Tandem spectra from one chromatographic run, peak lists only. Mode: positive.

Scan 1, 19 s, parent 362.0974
dominant (above 20% of base peak): m/z 203.0535, 200.0441, 191.0393, 185.0415, 145.0502, 127.0390, 85.0298
intermediate (5-20%): m/z 279.0369, 261.0273, 219.0172, 189.0078, 177.0085, 163.0751, 97.0310

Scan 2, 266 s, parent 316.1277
dominant (above 20% of base peak): m/z 149.0605, 105.0345
intermediate (5-20%): m/z 150.0632

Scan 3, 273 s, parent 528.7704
dominant (above 20% of base peak): m/z 528.7705
intermediate (5-20%): m/z 520.7604, 520.2695, 519.7578, 462.7764, 457.7069, 457.2094, 417.3610, 416.3487, 145.0484, 85.0317

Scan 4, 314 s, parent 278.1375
dominant (above 20% of base peak): m/z 189.0549, 131.0489
intermediate (5-20%): m/z 243.0983, 219.0600, 190.0585, 179.1152, 159.0417, 132.0541

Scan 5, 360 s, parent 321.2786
dominant (above 20% of base peak): m/z 209.1517
intermediate (5-20%): m/z 321.2756, 210.1550, 189.0555, 139.0718, 127.0739

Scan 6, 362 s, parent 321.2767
dominant (above 20% of base peak): m/z 321.2756, 209.1517
intermediate (5-20%): m/z 210.1546, 127.0743
minor (below 5%): m/z 139.0736

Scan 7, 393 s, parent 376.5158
dominant (above 20% of base peak): m/z 149.0610
intermediate (5-20%): m/z 150.0651, 105.0356
minor (below 5%): m/z 149.0135

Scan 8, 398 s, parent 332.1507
dominant (above 20% of base peak): m/z 149.0609, 105.0357
intermediate (5-20%): m/z 150.0620
minor (below 5%): m/z 285.1886, 215.1002

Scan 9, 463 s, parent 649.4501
dominant (above 20% of base peak): m/z 649.4500, 337.1045
intermediate (5-20%): m/z 338.1079
minor (below 5%): m/z 184.0752

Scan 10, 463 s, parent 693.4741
dominant (above 20% of base peak): m/z 693.4784
intermediate (5-20%): m/z 366.1372, 365.1357, 337.1017

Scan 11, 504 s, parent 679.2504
dominant (above 20% of base peak): m/z 677.4825, 366.1388, 365.1377, 337.1027
intermediate (5-20%): m/z 338.1101
minor (below 5%): m/z 622.0307

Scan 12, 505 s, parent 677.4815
dominant (above 20% of base peak): m/z 677.4835, 365.1363, 337.1051
intermediate (5-20%): m/z 366.1397
minor (below 5%): m/z 338.1177, 184.0785

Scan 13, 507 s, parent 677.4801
dominant (above 20% of base peak): m/z 677.4800, 365.1362, 337.1050
intermediate (5-20%): m/z 366.1370, 184.0733
minor (below 5%): m/z 338.1099

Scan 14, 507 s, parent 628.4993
dominant (above 20% of base peak): m/z 628.5031, 625.0339, 416.2568, 415.2555, 365.1397, 315.1222, 221.1434, 177.1106, 133.0871
intermediate (5-20%): m/z 89.0695

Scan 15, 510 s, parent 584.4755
dominant (above 20% of base peak): m/z 558.0140, 371.2267, 177.1120, 133.0858, 89.0598
intermediate (5-20%): m/z 337.1088

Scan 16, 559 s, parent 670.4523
dominant (above 20% of base peak): m/z 670.4527
intermediate (5-20%): m/z 622.0246, 337.1031
minor (below 5%): m/z 505.3376

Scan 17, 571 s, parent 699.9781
dominant (above 20% of base peak): m/z 699.9791
intermediate (5-20%): m/z 337.1047
minor (below 5%): m/z 603.5304, 389.2487, 203.0531

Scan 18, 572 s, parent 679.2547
dominant (above 20% of base peak): m/z 365.1374, 337.1049
intermediate (5-20%): m/z 366.1417, 338.1091

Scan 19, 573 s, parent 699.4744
dominant (above 20% of base peak): m/z 699.4752
intermediate (5-20%): m/z 447.2838, 337.1038
minor (below 5%): m/z 389.2527, 283.0959, 186.1261

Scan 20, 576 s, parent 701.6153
dominant (above 20% of base peak): m/z 699.9764, 699.4764, 698.4664, 666.5992, 665.5964, 401.3549, 385.3290, 384.3262
intermediate (5-20%): m/z 698.9745, 667.6026, 403.3507, 402.3535, 355.2985, 337.1044

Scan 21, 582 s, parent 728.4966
dominant (above 20% of base peak): m/z 728.4973
intermediate (5-20%): m/z 505.3373, 337.1068
minor (below 5%): m/z 603.5389, 184.0706

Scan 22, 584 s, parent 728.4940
dominant (above 20% of base peak): m/z 728.4977, 337.1060
intermediate (5-20%): m/z 679.4668, 563.3820
minor (below 5%): m/z 389.2501, 339.2968, 184.0764, 175.1350

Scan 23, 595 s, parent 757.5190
dominant (above 20% of base peak): m/z 757.5164, 184.0746
intermediate (5-20%): m/z 447.2965
minor (below 5%): m/z 755.4362, 679.4659, 621.4194, 563.3842, 505.3317, 389.2544, 337.1083, 283.0969, 233.1742, 185.0760, 157.1039

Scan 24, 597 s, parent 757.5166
dominant (above 20% of base peak): m/z 757.5195, 184.0748
intermediate (5-20%): m/z 447.2900
minor (below 5%): m/z 679.4496, 631.5688, 563.3752, 505.3361, 389.2428, 337.1000, 331.2084, 215.1404

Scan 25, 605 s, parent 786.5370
dominant (above 20% of base peak): m/z 786.5378, 184.0739
minor (below 5%): m/z 185.0757

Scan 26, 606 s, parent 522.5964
dominant (above 20% of base peak): m/z 522.5992
intermediate (5-20%): m/z 190.9025
minor (below 5%): m/z 381.3336

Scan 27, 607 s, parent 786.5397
dominant (above 20% of base peak): m/z 786.5386, 184.0740
minor (below 5%): m/z 337.1068, 185.0787, 175.1333

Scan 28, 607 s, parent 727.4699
dominant (above 20% of base peak): m/z 727.4725
intermediate (5-20%): m/z 724.4980, 704.9663, 605.5560, 599.4960, 583.4684
minor (below 5%): m/z 87.0475

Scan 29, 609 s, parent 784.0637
dominant (above 20% of base peak): m/z 184.0738
intermediate (5-20%): m/z 447.2970, 365.1377, 186.1263, 175.1315, 117.0921
minor (below 5%): m/z 563.3731, 505.3318, 337.1070

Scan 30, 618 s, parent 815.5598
dominant (above 20% of base peak): m/z 815.5618, 337.1053
intermediate (5-20%): m/z 338.1081, 184.0741
minor (below 5%): m/z 795.5500, 737.5136, 621.4169, 505.3303, 447.2872, 389.2544, 190.8996, 175.1315, 157.0995, 117.0955

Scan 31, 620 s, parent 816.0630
dominant (above 20% of base peak): m/z 816.0613
intermediate (5-20%): m/z 814.5516, 337.1075, 184.0756
minor (below 5%): m/z 795.5438, 737.5015, 563.3757, 505.3314, 448.2982, 447.2996, 389.2436, 186.1242, 185.0762, 175.1324

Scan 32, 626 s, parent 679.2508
dominant (above 20% of base peak): m/z 365.1372, 337.1041
intermediate (5-20%): m/z 677.4225, 366.1364, 338.1088

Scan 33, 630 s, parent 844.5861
dominant (above 20% of base peak): m/z 844.5821
intermediate (5-20%): m/z 337.1054, 186.1287, 117.0925
minor (below 5%): m/z 795.5330, 738.4951, 679.4725, 677.4422, 621.4171, 563.3758, 447.2958, 365.1399, 157.1098, 115.0778

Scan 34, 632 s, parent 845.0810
dominant (above 20% of base peak): m/z 845.0825
intermediate (5-20%): m/z 843.5777, 621.4213
minor (below 5%): m/z 795.5504, 737.5064, 622.4262, 563.3776, 447.2953, 389.2492, 337.1093, 255.1556, 186.1241, 157.1254, 117.0935

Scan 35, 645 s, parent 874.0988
dominant (above 20% of base peak): m/z 874.1035
intermediate (5-20%): m/z 872.5952
minor (below 5%): m/z 737.4910, 679.4659, 563.3793, 505.3361, 448.3036, 447.2921, 389.2502, 337.1056, 233.1725, 186.1252, 175.1324, 157.1073

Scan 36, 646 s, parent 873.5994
dominant (above 20% of base peak): m/z 873.6003
minor (below 5%): m/z 737.4854, 679.4677, 621.4236, 575.4996, 563.3789, 505.3414, 447.2972, 389.2488, 337.1096, 244.1607, 233.1777, 206.1362, 190.9024

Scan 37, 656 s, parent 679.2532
dominant (above 20% of base peak): m/z 366.1396, 365.1367, 337.1054
intermediate (5-20%): m/z 338.1096
minor (below 5%): m/z 677.4030

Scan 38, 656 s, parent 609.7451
dominant (above 20% of base peak): m/z 609.7461
intermediate (5-20%): m/z 563.3754, 389.2563, 310.3068, 282.3163, 203.0527
minor (below 5%): m/z 505.3432, 409.2646, 281.2629

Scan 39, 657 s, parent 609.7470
dominant (above 20% of base peak): m/z 609.7456
intermediate (5-20%): m/z 563.3788, 447.2882
minor (below 5%): m/z 606.6950, 505.3351, 496.3330, 438.2832, 310.3132, 282.3136

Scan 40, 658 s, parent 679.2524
dominant (above 20% of base peak): m/z 366.1378, 365.1365, 337.1056
intermediate (5-20%): m/z 338.1110

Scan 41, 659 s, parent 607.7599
dominant (above 20% of base peak): m/z 563.3664, 496.3391, 447.2876, 389.2474, 371.2456, 282.3191, 203.0506

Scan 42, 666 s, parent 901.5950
dominant (above 20% of base peak): m/z 901.5963
intermediate (5-20%): m/z 707.4482, 591.3710, 337.1062
minor (below 5%): m/z 899.6142, 881.5849, 765.4951, 649.4095, 533.3297, 476.2878, 475.2838, 338.1088, 319.2139, 200.1209

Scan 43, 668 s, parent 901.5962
dominant (above 20% of base peak): m/z 901.5961
intermediate (5-20%): m/z 899.6191, 899.1083, 649.4094, 591.3738, 533.3334, 417.2484, 337.1045, 200.1204, 87.0472
minor (below 5%): m/z 475.2862, 157.1264, 99.0831

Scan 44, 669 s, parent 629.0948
dominant (above 20% of base peak): m/z 629.0945
intermediate (5-20%): m/z 315.1209
minor (below 5%): m/z 621.4214, 563.3759, 561.3575, 525.3439, 505.3360, 447.2984, 438.2831, 429.2828, 409.2691, 337.1005, 283.0950, 117.0864

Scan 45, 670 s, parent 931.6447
dominant (above 20% of base peak): m/z 931.6458
intermediate (5-20%): m/z 795.5446, 737.5032, 563.3806, 233.1760, 186.1238
minor (below 5%): m/z 929.1470, 679.4629, 621.4147, 505.3357, 447.2940, 389.2499, 338.1096, 190.9008

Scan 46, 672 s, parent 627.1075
dominant (above 20% of base peak): m/z 624.0312, 365.1347, 283.0935
intermediate (5-20%): m/z 625.0354, 623.0306, 621.4215, 563.3798, 542.0145, 505.3300, 467.3125, 447.2940, 438.2881, 409.7735, 389.2493

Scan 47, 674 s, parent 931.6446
dominant (above 20% of base peak): m/z 931.6374
intermediate (5-20%): m/z 679.4624, 505.3364
minor (below 5%): m/z 928.1385, 853.5785, 795.5338, 649.4096, 591.3694, 563.3795, 533.3334, 447.2980, 337.1032, 157.1218, 117.0897

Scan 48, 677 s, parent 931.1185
dominant (above 20% of base peak): m/z 931.1183
minor (below 5%): m/z 928.6444, 928.1265, 881.5857, 765.5001, 707.4340, 591.3635, 533.3263, 505.3382, 475.2870, 417.2473, 341.1912, 337.1059, 87.0456

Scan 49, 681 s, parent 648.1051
dominant (above 20% of base peak): m/z 648.1019, 337.1052
intermediate (5-20%): m/z 338.1071

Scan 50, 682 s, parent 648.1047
dominant (above 20% of base peak): m/z 648.1048, 337.1048
intermediate (5-20%): m/z 338.1092
minor (below 5%): m/z 365.1346

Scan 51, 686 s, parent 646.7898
dominant (above 20% of base peak): m/z 337.1056
intermediate (5-20%): m/z 563.3702, 505.3394, 447.3018, 438.2797, 389.2443, 338.1053
minor (below 5%): m/z 632.4095, 621.4077, 409.2653

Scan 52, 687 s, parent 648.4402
dominant (above 20% of base peak): m/z 648.4415, 337.1063
intermediate (5-20%): m/z 338.1093
minor (below 5%): m/z 621.4170, 505.3418, 447.2974

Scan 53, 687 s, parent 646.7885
dominant (above 20% of base peak): m/z 337.1043
intermediate (5-20%): m/z 447.2982, 438.2838, 338.1097
minor (below 5%): m/z 505.3350, 409.2726, 389.2474

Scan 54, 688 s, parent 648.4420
dominant (above 20% of base peak): m/z 648.4399, 337.1051
intermediate (5-20%): m/z 338.1107
minor (below 5%): m/z 447.2935

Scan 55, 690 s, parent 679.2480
dominant (above 20% of base peak): m/z 366.1388, 365.1368, 337.1059
intermediate (5-20%): m/z 338.1099

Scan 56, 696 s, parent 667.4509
dominant (above 20% of base peak): m/z 667.4515
intermediate (5-20%): m/z 409.7627, 365.1358
minor (below 5%): m/z 525.3522, 467.2999

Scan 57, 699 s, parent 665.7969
dominant (above 20% of base peak): m/z 663.4691, 652.1060, 651.7686, 651.3992, 563.3622, 533.3188, 447.2929, 438.2803, 417.2447, 409.2566, 390.2539, 337.1089, 136.0590, 117.0927

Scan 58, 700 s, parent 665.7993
dominant (above 20% of base peak): m/z 651.7596, 649.4190, 622.4148, 621.4093, 563.3821, 505.3285, 475.2843, 467.8160, 447.2879, 409.7616, 409.2652, 394.2494, 380.2485, 351.2198

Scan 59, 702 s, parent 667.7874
dominant (above 20% of base peak): m/z 667.7859
minor (below 5%): m/z 651.4333, 533.3398, 505.3325, 467.3175, 452.2732, 447.2956, 438.2863, 417.2493, 409.7682, 409.2691, 389.2523, 380.2521, 157.1038

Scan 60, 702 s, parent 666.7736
dominant (above 20% of base peak): m/z 666.7691
intermediate (5-20%): m/z 651.7670, 621.4132, 563.3834, 525.3577, 496.3347, 467.3070, 447.2919, 438.2863, 423.2704, 409.2694, 389.2509, 365.1336, 337.1075

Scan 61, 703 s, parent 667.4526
dominant (above 20% of base peak): m/z 667.4532
minor (below 5%): m/z 651.4356, 621.4251, 563.3788, 505.3385, 496.3257, 467.3084, 458.2946, 447.2970, 438.2898, 409.2656, 389.2547, 371.2354, 337.1033

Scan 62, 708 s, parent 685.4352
dominant (above 20% of base peak): m/z 685.4354
minor (below 5%): m/z 685.2591

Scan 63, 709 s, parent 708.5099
dominant (above 20% of base peak): m/z 664.4547, 663.4550, 608.3942, 607.3899, 552.3322, 551.3282, 496.2704, 495.2672, 365.1352
intermediate (5-20%): m/z 665.4592, 609.3994, 553.3397, 439.2009
minor (below 5%): m/z 366.1379

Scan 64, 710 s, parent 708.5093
dominant (above 20% of base peak): m/z 664.4562, 663.4518, 608.3934, 607.3895, 552.3306, 551.3287, 496.2686, 495.2635, 365.1364
intermediate (5-20%): m/z 665.4607, 609.3957, 553.3361, 439.2064, 366.1380

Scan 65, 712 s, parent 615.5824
dominant (above 20% of base peak): m/z 615.5784
minor (below 5%): m/z 337.1024, 301.0967

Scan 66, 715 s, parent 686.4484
dominant (above 20% of base peak): m/z 686.4466
intermediate (5-20%): m/z 670.7802
minor (below 5%): m/z 683.4353, 671.4427, 671.1174, 649.4126, 452.2843, 438.2874, 423.2659, 417.2437, 409.2674, 380.2514, 337.1124, 175.1337

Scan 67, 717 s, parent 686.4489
dominant (above 20% of base peak): m/z 686.4435
minor (below 5%): m/z 684.4431, 683.4373, 671.4480, 649.4212, 622.4230, 621.4233, 533.3407, 510.3440, 496.3313, 481.3198, 452.2770, 423.2600, 409.2632

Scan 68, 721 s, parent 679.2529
dominant (above 20% of base peak): m/z 366.1385, 365.1354, 337.1050
intermediate (5-20%): m/z 338.1098
minor (below 5%): m/z 677.4214

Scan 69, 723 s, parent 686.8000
dominant (above 20% of base peak): m/z 686.7988
minor (below 5%): m/z 684.4399, 679.4608, 563.3788, 554.3705, 525.3618, 505.3357, 496.3239, 467.3155, 438.7869, 409.2623, 389.2538, 380.2472, 117.0924

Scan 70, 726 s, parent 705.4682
dominant (above 20% of base peak): m/z 705.4631, 365.1365
intermediate (5-20%): m/z 691.1321, 686.8022, 641.5040, 452.2843, 394.2426, 366.1415, 365.2171, 87.0451
minor (below 5%): m/z 687.1417, 510.3228, 99.0813

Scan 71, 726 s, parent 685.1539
dominant (above 20% of base peak): m/z 616.4988, 615.4993
intermediate (5-20%): m/z 683.4355, 563.3761, 467.8091, 467.3149, 409.7635, 365.1375, 117.0906

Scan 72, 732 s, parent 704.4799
dominant (above 20% of base peak): m/z 365.1368
intermediate (5-20%): m/z 690.7950, 690.4599, 496.3303, 417.2417, 409.2766, 366.1398, 337.1081, 117.0928

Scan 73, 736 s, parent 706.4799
dominant (above 20% of base peak): m/z 706.4817, 365.1358
intermediate (5-20%): m/z 704.5462, 703.5458, 621.4243, 467.3076, 366.1390
minor (below 5%): m/z 447.3070, 337.1129

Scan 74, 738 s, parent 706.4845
dominant (above 20% of base peak): m/z 706.4830, 365.1377
intermediate (5-20%): m/z 703.5525, 551.3275, 467.3169, 447.2948, 380.2471, 366.1395, 337.1060
minor (below 5%): m/z 554.3736, 525.3496, 496.3444, 409.2739, 365.0530

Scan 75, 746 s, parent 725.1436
dominant (above 20% of base peak): m/z 725.1483, 685.4296
intermediate (5-20%): m/z 706.8151, 686.4393, 481.8149, 423.2671
minor (below 5%): m/z 475.2917, 365.2273, 148.9964

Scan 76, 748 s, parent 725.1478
dominant (above 20% of base peak): m/z 725.1439, 685.4313
intermediate (5-20%): m/z 723.4921, 710.1434, 709.8229, 707.4402, 706.1557, 686.4471, 591.3707, 148.9972

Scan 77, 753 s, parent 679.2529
dominant (above 20% of base peak): m/z 365.1360, 337.1049
intermediate (5-20%): m/z 366.1395, 338.1041
minor (below 5%): m/z 677.4069, 367.1437

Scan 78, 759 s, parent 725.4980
dominant (above 20% of base peak): m/z 725.4918, 723.9949, 685.4324
intermediate (5-20%): m/z 686.4407, 617.5090, 438.2871, 409.2616, 337.1083, 117.0886

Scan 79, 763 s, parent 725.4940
dominant (above 20% of base peak): m/z 725.4946, 685.4379
intermediate (5-20%): m/z 723.9827, 699.4838, 686.4371, 497.3378, 496.3281, 409.2663, 365.1361

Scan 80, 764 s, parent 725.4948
dominant (above 20% of base peak): m/z 725.4955, 685.4350
intermediate (5-20%): m/z 686.4302, 612.4091, 591.4806, 496.3279, 467.8078, 438.2887, 409.7719, 380.2438
minor (below 5%): m/z 389.2492, 337.1049

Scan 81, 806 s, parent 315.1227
dominant (above 20% of base peak): m/z 149.0599, 105.0356
intermediate (5-20%): m/z 192.9119, 174.9014, 150.0630

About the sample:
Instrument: maXis
Method: C18 RP-UHPLC, positive polarity, maXis Impact
Run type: blank
Title: GFOP - Food - Plate9 complex
Repository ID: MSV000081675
